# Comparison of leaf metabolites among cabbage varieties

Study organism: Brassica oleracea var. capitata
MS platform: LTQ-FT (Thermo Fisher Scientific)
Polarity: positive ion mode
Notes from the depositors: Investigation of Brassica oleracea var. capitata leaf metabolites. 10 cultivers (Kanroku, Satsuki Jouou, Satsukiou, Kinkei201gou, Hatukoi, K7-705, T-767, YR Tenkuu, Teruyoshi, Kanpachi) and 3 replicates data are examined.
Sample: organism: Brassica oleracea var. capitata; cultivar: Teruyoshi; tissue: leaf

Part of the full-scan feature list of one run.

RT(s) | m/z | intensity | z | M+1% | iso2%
2502 | 224.185 | 1.1e4 | - | - | -
2504 | 382.029 | 2.6e4 | - | - | -
2504 | 810.955 | 1.1e4 | - | - | -
2506 | 381.035 | 3.3e4 | - | - | -
2506 | 249.206 | 1.8e4 | - | - | -
2506 | 540.928 | 9.7e3 | - | - | -
2506 | 664.490 | 7.8e3 | - | - | -
2508 | 496.323 | 2.5e4 | - | - | -
2508 | 496.333 | 2.5e4 | - | - | -
2508 | 341.250 | 1.4e4 | - | - | -
2508 | 327.271 | 1.2e4 | - | - | -
2508 | 718.582 | 1.1e4 | - | - | -
2509 | 1218.775 | 1.1e4 | - | - | -
2511 | 308.000 | 2.3e4 | - | - | -
2511 | 223.516 | 9.4e3 | - | - | -
2511 | 235.185 | 8.6e3 | - | - | -
2513 | 382.029 | 2.5e4 | - | - | -
2513 | 315.093 | 1.6e4 | - | - | -
2513 | 1118.764 | 9.6e3 | - | - | -
2513 | 307.993 | 6.0e3 | - | - | -
2515 | 236.186 | 1.4e4 | - | - | -
2515 | 376.021 | 1.1e4 | - | - | -
2517 | 339.345 | 2.3e4 | - | - | -
2517 | 327.271 | 1.6e4 | - | - | -
2517 | 449.266 | 1.4e4 | - | - | -
2517 | 694.451 | 1.2e4 | - | - | -
2517 | 469.347 | 7.9e3 | - | - | -
2517 | 685.441 | 7.0e3 | - | - | -
2517 | 469.339 | 6.7e3 | - | - | -
2518 | 811.902 | 9.8e3 | - | - | -
2520 | 818.412 | 2.4e4 | 2 | 83 | -
2520 | 380.038 | 1.8e4 | - | - | -
2520 | 726.345 | 1.5e4 | - | - | -
2520 | 223.519 | 1.2e4 | - | - | -
2520 | 391.284 | 8.2e3 | - | - | -
2522 | 695.464 | 2.1e4 | - | - | -
2522 | 376.287 | 8.8e3 | - | - | -
2522 | 237.187 | 6.6e3 | - | - | -
2522 | 382.035 | 5.4e3 | - | - | -
2524 | 309.997 | 2.2e4 | - | - | -
2524 | 327.271 | 2.0e4 | - | - | -
2526 | 551.351 | 3.6e4 | - | - | -
2526 | 382.029 | 2.4e4 | - | - | -
2526 | 419.315 | 2.0e4 | - | - | -
2526 | 339.345 | 2.0e4 | - | - | -
2528 | 495.114 | 1.5e4 | - | - | -
2528 | 1119.765 | 6.7e3 | - | - | -
2530 | 539.621 | 1.3e4 | - | - | -
2532 | 377.047 | 1.2e4 | - | - | -
2532 | 379.045 | 9.6e3 | - | - | -
2533 | 308.000 | 3.0e4 | - | - | -
2533 | 540.938 | 1.2e4 | - | - | -
2533 | 269.813 | 1.2e4 | - | - | -
2535 | 383.367 | 1.7e4 | - | - | -
2535 | 1495.794 | 1.6e4 | - | - | -
2535 | 726.344 | 9.1e3 | - | - | -
2537 | 309.997 | 1.9e4 | - | - | -
2537 | 611.263 | 7.9e3 | - | - | -
2537 | 376.020 | 6.8e3 | - | - | -
2539 | 522.355 | 2.6e4 | - | - | -
2539 | 380.038 | 2.2e4 | - | - | -
2539 | 1119.648 | 1.7e4 | - | - | -
2539 | 1121.731 | 1.6e4 | - | - | -
2539 | 1139.572 | 9.9e3 | - | - | -
2541 | 610.273 | 2.1e4 | - | - | -
2541 | 249.206 | 1.4e4 | - | - | -
2541 | 469.339 | 7.1e3 | - | - | -
2543 | 480.157 | 1.8e4 | - | - | -
2543 | 726.376 | 1.6e4 | - | - | -
2543 | 327.271 | 1.6e4 | - | - | -
2543 | 540.604 | 1.1e4 | - | - | -
2543 | 1125.609 | 1.0e4 | - | - | -
2543 | 378.018 | 7.0e3 | - | - | -
2545 | 540.622 | 9.7e3 | - | - | -
2545 | 609.237 | 9.0e3 | - | - | -
2545 | 198.185 | 7.2e3 | - | - | -
2545 | 1140.570 | 7.1e3 | - | - | -
2547 | 266.232 | 3.3e4 | - | - | -
2547 | 308.000 | 2.6e4 | - | - | -
2547 | 309.997 | 2.2e4 | - | - | -
2548 | 855.501 | 1.2e4 | - | - | -
2550 | 327.271 | 2.2e4 | - | - | -
2550 | 778.558 | 9.5e3 | 1 | 77 | -
2550 | 376.022 | 9.2e3 | - | - | -
2550 | 378.019 | 8.3e3 | - | - | -
2552 | 463.130 | 2.2e4 | - | - | -
2552 | 545.944 | 1.2e4 | - | - | -
2552 | 249.206 | 1.2e4 | - | - | -
2552 | 717.468 | 9.7e3 | - | - | -
2552 | 687.496 | 8.9e3 | - | - | -
2554 | 339.345 | 2.2e4 | - | - | -
2556 | 1132.739 | 2.5e4 | - | - | -
2558 | 541.281 | 3.9e4 | - | - | -
2558 | 345.282 | 1.3e4 | - | - | -
2558 | 235.165 | 1.0e4 | - | - | -
2558 | 981.973 | 7.3e3 | - | - | -
2560 | 655.396 | 1.9e4 | - | - | -
2560 | 812.417 | 9.9e3 | - | - | -
2560 | 556.173 | 9.3e3 | - | - | -
2562 | 1103.702 | 3.9e4 | - | - | -
2562 | 381.025 | 7.7e3 | - | - | -
2564 | 308.000 | 2.5e4 | - | - | -
2564 | 539.621 | 1.3e4 | - | - | -
2564 | 1125.603 | 1.2e4 | - | - | -
2564 | 377.047 | 8.6e3 | - | - | -
2564 | 469.346 | 6.6e3 | - | - | -
2565 | 554.157 | 6.5e3 | - | - | -
2565 | 1141.578 | 6.2e3 | - | - | -
2567 | 551.351 | 3.4e4 | - | - | -
2567 | 419.315 | 2.9e4 | - | - | -
2567 | 726.345 | 1.3e4 | - | - | -
2567 | 1118.764 | 1.0e4 | - | - | -
2569 | 327.271 | 1.6e4 | - | - | -
2569 | 223.516 | 1.1e4 | - | - | -
2571 | 376.021 | 8.7e3 | - | - | -
2571 | 382.020 | 4.9e3 | - | - | -
2573 | 223.519 | 1.2e4 | - | - | -
2575 | 541.615 | 1.3e4 | - | - | -
2575 | 541.274 | 7.7e3 | - | - | -
2575 | 1125.725 | 7.1e3 | - | - | -
2577 | 419.315 | 2.7e4 | - | - | -
2577 | 540.593 | 1.4e4 | - | - | -
2577 | 379.044 | 9.9e3 | - | - | -
2577 | 540.622 | 7.9e3 | 3 | 79 | -
2579 | 308.000 | 2.6e4 | - | - | -
2579 | 1218.775 | 1.2e4 | - | - | -
2579 | 1140.575 | 1.1e4 | - | - | -
2579 | 391.284 | 9.9e3 | - | - | -
2581 | 266.232 | 3.2e4 | - | - | -
2581 | 717.470 | 1.2e4 | - | - | -
2581 | 341.250 | 1.1e4 | - | - | -
2583 | 463.130 | 2.6e4 | - | - | -
2583 | 253.086 | 1.7e4 | - | - | -
2583 | 537.149 | 9.3e3 | - | - | -
2585 | 376.022 | 1.5e4 | - | - | -
2585 | 609.238 | 1.1e4 | - | - | -
2585 | 696.467 | 1.1e4 | - | - | -
2585 | 831.503 | 1.1e4 | - | - | -
2585 | 235.185 | 1.0e4 | - | - | -
2585 | 378.018 | 1.0e4 | - | - | -
2585 | 612.208 | 9.8e3 | - | - | -
2587 | 480.156 | 1.7e4 | - | - | -
2587 | 339.344 | 1.2e4 | - | - | -
2589 | 1104.704 | 1.6e4 | - | - | -
2591 | 610.296 | 1.2e4 | - | - | -
2591 | 224.185 | 1.0e4 | - | - | -
2591 | 381.027 | 6.5e3 | - | - | -
2593 | 381.035 | 3.6e4 | 1 | 22 | -
2593 | 539.631 | 1.1e4 | - | - | -
2593 | 811.902 | 1.1e4 | - | - | -
2593 | 1119.766 | 8.0e3 | - | - | -
2593 | 811.439 | 7.2e3 | - | - | -
2595 | 545.943 | 1.3e4 | - | - | -
2595 | 656.400 | 8.4e3 | - | - | -
2597 | 612.289 | 1.1e4 | - | - | -
2599 | 419.315 | 3.3e4 | - | - | -
2599 | 495.114 | 1.7e4 | - | - | -
2599 | 279.159 | 9.2e3 | - | - | -
2599 | 609.319 | 5.9e3 | - | - | -
2601 | 383.367 | 1.9e4 | - | - | -
2601 | 493.117 | 1.5e4 | - | - | -
2601 | 707.464 | 1.4e4 | - | - | -
2603 | 380.038 | 2.0e4 | - | - | -
2603 | 812.421 | 9.4e3 | - | - | -
2603 | 811.878 | 7.6e3 | - | - | -
2603 | 307.993 | 4.8e3 | - | - | -
2605 | 266.232 | 2.6e4 | - | - | -
2605 | 726.345 | 1.3e4 | - | - | -
2605 | 389.112 | 1.1e4 | - | - | -
2605 | 376.051 | 1.0e4 | - | - | -
2605 | 1125.725 | 8.9e3 | - | - | -
2606 | 327.271 | 2.0e4 | - | - | -
2606 | 359.752 | 1.1e4 | - | - | -
2606 | 540.957 | 7.3e3 | - | - | -
2608 | 726.391 | 1.1e4 | - | - | -
2608 | 831.502 | 9.1e3 | - | - | -
2608 | 378.018 | 8.8e3 | - | - | -
2608 | 469.339 | 6.3e3 | - | - | -
2610 | 621.270 | 1.3e4 | - | - | -
2612 | 780.544 | 1.3e4 | - | - | -
2612 | 779.500 | 9.4e3 | - | - | -
2612 | 609.315 | 5.7e3 | - | - | -
2614 | 308.000 | 2.2e4 | - | - | -
2614 | 420.319 | 1.3e4 | - | - | -
2614 | 739.454 | 9.7e3 | - | - | -
2614 | 1142.656 | 9.3e3 | - | - | -
2618 | 810.938 | 1.3e4 | - | - | -
2618 | 539.618 | 1.1e4 | - | - | -
2620 | 419.315 | 3.6e4 | - | - | -
2620 | 702.212 | 1.3e4 | - | - | -
2622 | 463.130 | 2.6e4 | - | - | -
2622 | 647.391 | 2.4e4 | - | - | -
2622 | 249.206 | 1.7e4 | - | - | -
2622 | 379.044 | 9.3e3 | - | - | -
2622 | 626.277 | 6.0e3 | - | - | -
2624 | 266.232 | 3.3e4 | - | - | -
2624 | 537.149 | 1.3e4 | - | - | -
2624 | 269.812 | 1.1e4 | - | - | -
2624 | 1101.766 | 1.0e4 | - | - | -
2624 | 810.955 | 1.0e4 | - | - | -
